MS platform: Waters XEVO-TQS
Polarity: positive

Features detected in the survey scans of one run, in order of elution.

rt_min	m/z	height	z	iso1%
5.62	250.162	1.1e8	-	-
5.62	250.227	1.1e8	-	-
5.62	228.583	1.0e8	-	-
5.62	250.098	1.0e8	-	-
5.62	250.291	1.0e8	-	-
5.62	250.034	9.7e7	-	-
5.62	250.355	9.6e7	-	-
5.62	227.687	9.5e7	-	-
5.62	249.970	9.0e7	-	-
5.62	249.906	8.8e7	-	-
5.62	250.419	8.7e7	-	-
5.62	228.647	8.5e7	-	-
5.62	250.483	8.3e7	-	-
5.62	249.842	7.8e7	-	-
5.62	249.778	7.4e7	-	-
5.62	250.547	6.7e7	-	-
5.62	233.962	6.5e7	-	-
5.62	233.642	6.0e7	-	-
5.62	249.714	5.9e7	-	-
5.62	227.623	5.8e7	-	-
5.62	228.711	5.6e7	-	-
5.62	234.154	5.2e7	-	-
5.62	233.578	5.0e7	-	-
5.62	250.611	4.7e7	-	-
5.62	229.288	4.0e7	-	-
5.62	229.160	4.0e7	-	-
5.62	228.775	3.7e7	-	-
5.62	229.224	3.6e7	-	-
5.62	249.650	3.6e7	-	-
5.62	229.096	3.5e7	-	-
5.62	228.967	3.4e7	-	-
5.62	229.352	3.3e7	-	-
5.62	193.044	3.3e7	-	-
5.62	229.032	3.2e7	-	-
5.62	211.230	3.2e7	-	-
5.62	211.102	3.2e7	-	-
5.62	228.839	3.0e7	-	-
5.62	193.108	2.9e7	-	-
5.62	233.386	2.9e7	-	-
5.62	193.172	2.9e7	-	-
5.62	211.038	2.9e7	-	-
5.62	211.358	2.9e7	-	-
5.62	192.852	2.8e7	-	-
5.62	229.480	2.8e7	-	-
5.62	193.236	2.7e7	-	-
5.62	175.178	2.5e7	-	-
5.62	193.300	2.4e7	-	-
5.62	175.050	2.1e7	-	-
5.62	174.858	1.8e7	-	-
5.62	251.187	1.7e7	-	-
5.62	250.803	1.7e7	-	-
5.62	266.042	1.7e7	-	-
5.62	251.443	1.7e7	-	-
5.62	265.850	1.6e7	-	-
5.62	266.171	1.6e7	-	-
5.62	266.363	1.5e7	-	-
5.62	251.059	1.5e7	-	-
5.62	265.722	1.1e7	-	-
5.62	325.015	1.0e7	-	-
5.62	324.502	9.4e6	-	-
5.62	322.774	8.8e6	-	-
5.62	322.517	8.1e6	-	-
5.62	324.374	7.9e6	-	-
5.62	234.859	6.9e6	-	-
5.66	234.026	5.8e7	-	-
5.66	250.675	3.2e7	-	-
5.66	322.710	9.5e6	-	-
5.66	234.987	8.3e6	-	-
5.66	234.602	6.5e6	-	-
5.66	193.876	5.3e6	-	-
5.69	145.465	9.8e7	-	-
5.69	144.312	4.3e7	-	-
5.69	234.346	3.8e7	-	-
5.69	144.184	1.7e7	-	-
5.69	147.898	1.2e7	-	-
5.69	238.316	1.1e7	-	-
5.69	238.380	9.9e6	-	-
5.69	322.966	9.7e6	-	-
5.69	56.127	7.0e6	-	-
5.69	236.972	6.9e6	-	-
5.69	295.497	6.9e6	-	-
5.69	235.115	6.4e6	-	-
5.69	234.795	6.4e6	-	-
5.69	55.999	6.4e6	-	-
5.73	236.459	1.9e7	-	-
5.73	148.987	1.4e7	-	-
5.73	149.115	1.2e7	-	-
5.73	148.859	1.2e7	-	-
5.73	180.045	1.1e7	-	-
5.73	148.923	1.1e7	-	-
5.73	325.207	1.1e7	-	-
5.73	148.666	1.0e7	-	-
5.73	148.602	1.0e7	-	-
5.73	178.252	9.3e6	-	-
5.73	324.438	9.0e6	-	-
5.73	178.060	9.0e6	-	-
5.73	323.222	8.7e6	-	-
5.73	74.251	8.5e6	-	-
5.73	351.971	8.5e6	-	-
5.73	178.124	8.4e6	-	-
5.73	322.838	8.3e6	-	-
5.73	237.100	6.9e6	-	-
5.73	322.453	6.6e6	-	-
5.73	265.530	5.7e6	-	-
5.76	145.529	6.1e7	-	-
5.76	279.489	6.0e7	-	-
5.76	147.450	5.9e7	-	-
5.76	236.203	5.0e7	-	-
5.76	279.553	4.3e7	-	-
5.76	147.514	3.2e7	-	-
5.76	144.248	2.7e7	-	-
5.76	145.785	2.5e7	-	-
5.76	148.730	1.1e7	-	-
5.76	179.917	1.1e7	-	-
5.76	293.000	1.0e7	-	-
5.76	149.179	1.0e7	-	-
5.76	293.448	1.0e7	-	-
5.76	179.853	1.0e7	-	-
5.76	180.109	9.9e6	-	-
5.76	293.384	9.3e6	-	-
5.76	236.587	8.6e6	-	-
5.76	293.512	8.4e6	-	-
5.76	293.640	7.9e6	-	-
5.76	322.582	7.6e6	-	-
5.76	143.992	7.5e6	-	-
5.76	99.612	7.4e6	-	-
5.76	73.739	7.2e6	-	-
5.76	55.807	6.5e6	-	-
5.76	55.935	6.4e6	-	-
5.76	217.057	5.5e6	-	-
5.79	279.233	6.7e7	-	-
5.79	234.218	5.4e7	-	-
5.79	237.612	1.3e7	-	-
5.79	293.128	1.2e7	-	-
5.79	180.173	1.1e7	-	-
5.79	293.256	1.1e7	-	-
5.79	292.808	9.9e6	-	-
5.79	180.301	8.9e6	-	-
5.79	293.576	8.5e6	-	-
5.79	235.179	8.4e6	-	-
5.79	171.080	7.5e6	-	-
5.79	235.051	6.6e6	-	-
5.79	322.389	6.3e6	-	-
5.79	265.274	5.2e6	-	-
5.83	308.943	1.7e7	-	-
5.83	309.007	1.6e7	-	-
5.83	309.199	1.6e7	-	-
5.83	309.327	1.5e7	-	-
5.83	237.868	1.5e7	-	-
5.83	309.071	1.5e7	-	-
5.83	301.324	1.4e7	-	-
5.83	309.135	1.4e7	-	-
5.83	308.879	1.2e7	-	-
5.83	293.320	1.2e7	-	-
5.83	309.391	1.2e7	-	-
5.83	309.455	1.1e7	-	-
5.83	293.192	1.1e7	-	-
5.86	278.465	1.3e7	-	-
5.86	237.548	1.1e7	-	-
5.86	292.872	1.0e7	-	-
5.86	295.369	6.5e6	-	-
5.90	172.168	1.4e7	-	-
5.90	172.104	1.3e7	-	-
5.90	292.936	1.0e7	-	-
5.90	293.064	1.0e7	-	-
5.90	292.744	9.1e6	-	-
5.90	125.612	8.9e6	-	-
5.90	177.931	8.0e6	-	-
5.90	97.499	8.0e6	-	-
5.90	217.185	6.7e6	-	-
5.90	177.739	6.7e6	-	-
5.90	177.675	5.3e6	-	-
5.96	279.169	7.5e7	-	-
5.96	278.849	6.7e7	-	-
5.96	279.041	6.7e7	-	-
5.96	194.133	3.0e7	-	-
5.96	194.005	2.8e7	-	-
5.96	278.529	2.7e7	-	-
5.96	193.876	2.5e7	-	-
5.96	193.941	2.5e7	-	-
6.03	280.450	1.2e7	-	-
6.03	148.346	9.8e6	-	-
6.03	252.147	6.0e6	-	-
6.03	251.699	5.2e6	-	-
6.03	280.770	4.9e6	-	-
6.07	145.913	2.7e7	-	-
6.07	179.981	2.1e7	-	-
6.07	180.045	1.9e7	-	-
6.07	99.868	1.3e7	-	-
6.07	100.252	1.3e7	-	-
6.07	100.060	1.3e7	-	-
6.07	99.996	1.3e7	-	-
6.07	147.962	1.3e7	-	-
6.07	99.932	1.3e7	-	-
6.07	100.380	1.2e7	-	-
6.07	74.123	1.1e7	-	-
6.07	99.804	1.0e7	-	-
6.07	56.063	8.9e6	-	-
6.07	171.144	8.4e6	-	-
6.07	55.871	8.1e6	-	-
6.07	166.341	7.5e6	-	-
6.07	178.380	7.5e6	-	-
6.07	171.016	6.5e6	-	-
6.07	217.313	5.4e6	-	-
6.10	279.681	2.4e7	-	-
6.10	761.393	1.4e7	-	-
6.10	100.124	1.3e7	-	-
6.10	74.059	1.0e7	-	-
6.10	99.676	9.2e6	-	-
6.10	787.001	7.7e6	-	-
6.10	295.433	6.1e6	-	-
6.13	147.450	7.5e7	-	-
6.13	145.529	6.2e7	-	-
6.13	144.312	4.6e7	-	-
6.13	147.514	4.4e7	-	-
6.13	146.297	4.0e7	-	-
6.13	139.317	4.0e7	-	-
6.13	139.381	3.3e7	-	-
6.13	144.248	3.0e7	-	-
6.13	759.857	2.2e7	-	-
6.13	179.789	2.2e7	-	-
6.13	180.109	2.2e7	-	-
6.13	179.853	2.1e7	-	-
6.13	144.184	2.0e7	-	-
6.13	761.073	1.8e7	-	-
6.13	139.445	1.8e7	-	-
6.13	180.173	1.8e7	-	-
6.13	760.881	1.7e7	-	-
6.13	147.642	1.4e7	-	-
6.13	147.706	1.4e7	-	-
6.13	166.405	1.2e7	-	-
6.13	761.522	1.1e7	-	-
6.13	786.169	1.0e7	-	-
6.13	73.931	9.7e6	-	-
6.13	73.803	9.7e6	-	-
6.13	143.992	9.4e6	-	-
6.13	179.532	8.9e6	-	-
6.13	180.557	8.8e6	-	-
6.13	178.316	7.7e6	-	-
6.13	177.803	7.5e6	-	-
6.13	56.191	7.1e6	-	-
6.13	148.410	6.8e6	-	-
6.13	171.592	6.4e6	-	-
6.13	358.886	6.2e6	-	-
6.17	138.548	2.8e7	-	-
6.17	207.964	2.3e7	-	-
6.17	760.625	2.1e7	-	-
6.17	167.493	2.0e7	-	-
6.17	760.753	1.9e7	-	-
6.17	207.900	1.9e7	-	-
6.17	761.137	1.9e7	-	-
6.17	208.220	1.9e7	-	-
6.17	208.028	1.8e7	-	-
6.17	208.156	1.8e7	-	-
6.17	761.201	1.7e7	-	-
6.17	208.284	1.7e7	-	-
6.17	208.348	1.7e7	-	-
6.17	207.772	1.7e7	-	-
6.17	208.092	1.6e7	-	-
6.17	138.484	1.6e7	-	-
6.17	207.708	1.6e7	-	-
6.17	207.836	1.5e7	-	-
6.17	207.644	1.5e7	-	-
6.17	760.945	1.5e7	-	-
6.17	761.265	1.4e7	-	-
6.17	786.297	1.3e7	-	-
6.17	786.361	1.2e7	-	-
6.24	144.440	1.3e8	-	-
6.24	327.192	5.7e7	-	-
6.27	524.327	1.1e8	-	-
6.27	524.390	1.1e8	-	-
6.27	327.064	6.6e7	-	-
6.27	327.000	6.4e7	-	-
6.27	326.807	6.3e7	-	-
6.27	326.871	6.1e7	-	-
6.27	326.936	6.0e7	-	-
6.27	327.128	5.7e7	-	-
6.27	326.743	5.5e7	-	-
6.27	326.679	5.3e7	-	-
6.27	327.256	5.1e7	-	-
6.27	327.320	4.7e7	-	-
6.27	98.139	3.3e7	-	-
6.27	97.691	3.2e7	-	-
6.27	97.819	3.1e7	-	-
6.27	98.011	3.1e7	-	-
6.27	97.947	2.9e7	-	-
6.27	98.075	2.9e7	-	-
6.30	447.370	1.3e8	-	-
6.30	447.434	1.3e8	-	-
6.30	447.242	1.3e8	-	-
6.30	745.581	1.3e8	-	-
6.30	789.369	1.3e8	-	-
6.30	447.626	1.3e8	-	-
6.30	447.562	1.3e8	-	-
6.30	469.010	1.3e8	-	-
6.30	447.178	1.3e8	-	-
6.30	789.433	1.3e8	-	-
6.30	745.645	1.3e8	-	-
6.30	789.497	1.2e8	-	-
6.30	447.114	1.2e8	-	-
6.30	745.709	1.2e8	-	-
6.30	447.690	1.2e8	-	-
6.30	787.833	1.2e8	-	-
6.30	447.050	1.2e8	-	-
6.30	789.561	1.2e8	-	-
6.30	447.754	1.2e8	-	-
6.30	789.625	1.1e8	-	-
6.30	446.922	1.1e8	-	-
6.30	745.901	9.0e7	-	-
6.30	745.965	8.2e7	-	-
6.30	447.946	7.8e7	-	-
6.30	787.769	7.1e7	-	-
6.30	125.997	7.0e7	-	-
6.30	126.061	6.6e7	-	-
6.30	125.933	6.4e7	-	-
6.30	125.740	6.0e7	-	-
6.30	125.612	4.4e7	-	-
6.30	125.548	4.1e7	-	-
6.30	97.883	3.2e7	-	-
6.34	535.466	1.3e8	-	-
6.34	491.867	1.3e8	-	-
6.34	513.763	1.3e8	-	-
6.34	513.891	1.1e8	-	-
6.34	433.157	8.5e7	-	-
6.34	433.028	8.4e7	-	-
6.34	433.093	8.3e7	-	-
6.34	432.900	7.7e7	-	-
6.34	432.836	7.3e7	-	-
6.34	125.805	6.9e7	-	-
6.37	126.317	3.3e7	-	-
6.41	147.258	1.3e8	-	-
6.41	167.109	1.3e8	-	-
6.41	166.917	1.3e8	-	-
6.41	166.981	1.3e8	-	-
6.41	167.173	1.3e8	-	-
6.41	167.237	1.3e8	-	-
6.41	166.853	1.2e8	-	-
6.41	166.725	1.2e8	-	-
6.41	166.789	1.2e8	-	-
6.41	167.301	1.1e8	-	-
6.41	166.661	1.1e8	-	-
6.41	166.597	1.1e8	-	-
6.41	167.365	1.0e8	-	-
6.41	474.260	8.9e7	-	-
6.41	474.132	8.5e7	-	-
6.41	474.324	7.9e7	-	-
6.41	474.196	7.8e7	-	-
6.41	474.388	7.7e7	-	-
6.41	474.068	7.5e7	-	-
6.41	138.933	7.5e7	-	-
6.41	473.940	7.3e7	-	-
6.41	474.004	7.3e7	-	-
6.41	474.452	7.1e7	-	-
6.41	139.189	6.8e7	-	-
6.41	139.125	6.7e7	-	-
6.41	138.997	6.7e7	-	-
6.41	138.804	6.6e7	-	-
6.41	473.876	6.5e7	-	-
6.41	139.253	6.4e7	-	-
6.41	473.812	6.1e7	-	-
6.41	138.740	6.0e7	-	-
6.41	138.676	5.9e7	-	-
6.41	138.548	4.8e7	-	-
6.41	138.484	2.8e7	-	-
6.44	146.553	1.3e8	-	-
6.44	147.322	1.3e8	-	-
6.44	146.489	1.2e8	-	-
6.44	146.425	1.0e8	-	-
6.44	147.450	9.3e7	-	-
6.44	166.533	8.6e7	-	-
6.44	167.429	8.1e7	-	-
6.44	139.061	7.2e7	-	-
6.44	138.869	7.2e7	-	-
6.44	208.156	7.1e7	-	-
6.44	207.964	7.0e7	-	-
6.44	208.028	7.0e7	-	-
6.44	208.092	6.8e7	-	-
6.44	207.836	6.5e7	-	-
6.44	208.284	6.4e7	-	-
6.44	207.772	6.2e7	-	-
6.44	166.469	6.2e7	-	-
6.44	144.312	6.2e7	-	-
6.44	207.708	6.1e7	-	-
6.44	147.514	5.8e7	-	-
6.44	139.317	5.7e7	-	-
6.44	208.412	5.5e7	-	-
6.44	146.297	5.3e7	-	-
6.44	139.381	5.1e7	-	-
6.44	138.612	5.0e7	-	-
6.44	207.644	4.6e7	-	-
6.44	167.493	4.6e7	-	-
6.44	145.593	4.2e7	-	-
6.44	146.233	4.2e7	-	-
6.44	180.045	4.2e7	-	-
6.44	208.476	4.1e7	-	-
6.44	146.041	3.9e7	-	-
6.44	179.981	3.9e7	-	-
6.44	207.580	3.9e7	-	-
6.44	145.657	3.8e7	-	-
6.44	180.173	3.8e7	-	-
